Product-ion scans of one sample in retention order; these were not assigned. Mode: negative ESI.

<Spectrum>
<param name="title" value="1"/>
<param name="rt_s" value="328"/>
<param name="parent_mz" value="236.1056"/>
<mz>193.122 192.115</mz>
<intensity>0.85 1.00</intensity>
</Spectrum>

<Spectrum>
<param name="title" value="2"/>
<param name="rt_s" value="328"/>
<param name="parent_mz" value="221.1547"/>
<mz>221.151</mz>
<intensity>1.00</intensity>
</Spectrum>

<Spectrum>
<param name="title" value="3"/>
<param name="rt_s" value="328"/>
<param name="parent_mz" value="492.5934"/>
<mz>252.899 250.898</mz>
<intensity>1.00 0.82</intensity>
</Spectrum>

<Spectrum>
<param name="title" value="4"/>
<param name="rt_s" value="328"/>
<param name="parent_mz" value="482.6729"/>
<mz>126.906</mz>
<intensity>1.00</intensity>
</Spectrum>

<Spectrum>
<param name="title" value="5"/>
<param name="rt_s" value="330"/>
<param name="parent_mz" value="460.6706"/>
<mz>182.824</mz>
<intensity>1.00</intensity>
</Spectrum>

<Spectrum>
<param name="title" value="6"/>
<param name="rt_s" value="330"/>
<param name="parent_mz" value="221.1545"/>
<mz>221.152</mz>
<intensity>1.00</intensity>
</Spectrum>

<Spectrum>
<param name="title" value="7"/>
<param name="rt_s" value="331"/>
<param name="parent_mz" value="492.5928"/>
<mz>250.898 126.904</mz>
<intensity>1.00 0.75</intensity>
</Spectrum>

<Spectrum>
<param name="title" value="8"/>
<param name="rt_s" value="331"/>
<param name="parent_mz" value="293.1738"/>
<mz>237.109 236.105 222.159 222.151 221.155 220.147 218.095 205.122 192.111 126.905</mz>
<intensity>0.09 0.54 0.08 0.07 1.00 0.51 0.05 0.04 0.06 0.06</intensity>
</Spectrum>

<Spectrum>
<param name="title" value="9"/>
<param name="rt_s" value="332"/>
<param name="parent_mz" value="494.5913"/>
<mz>126.903</mz>
<intensity>1.00</intensity>
</Spectrum>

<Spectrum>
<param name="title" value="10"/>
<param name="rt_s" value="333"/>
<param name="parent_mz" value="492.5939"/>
<mz>224.919 126.904</mz>
<intensity>0.52 1.00</intensity>
</Spectrum>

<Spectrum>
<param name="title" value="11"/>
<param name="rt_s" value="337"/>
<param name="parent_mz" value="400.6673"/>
<mz>294.904</mz>
<intensity>1.00</intensity>
</Spectrum>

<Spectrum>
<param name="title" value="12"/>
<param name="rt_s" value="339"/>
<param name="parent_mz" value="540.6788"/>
<mz>400.862 347.006 282.011 126.906</mz>
<intensity>0.65 0.38 0.40 1.00</intensity>
</Spectrum>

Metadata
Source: Asparagopsis taxiformis
MS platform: Bruker timsTOF
Material: gametophyte thalli
Time: Spring
Sampling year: 2023
Run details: fractiontype: D'; chromatography: Reversed phase; Phenomenex Kinetex C18 (50 x 2.1mm,1.7um); temp: 21
Study: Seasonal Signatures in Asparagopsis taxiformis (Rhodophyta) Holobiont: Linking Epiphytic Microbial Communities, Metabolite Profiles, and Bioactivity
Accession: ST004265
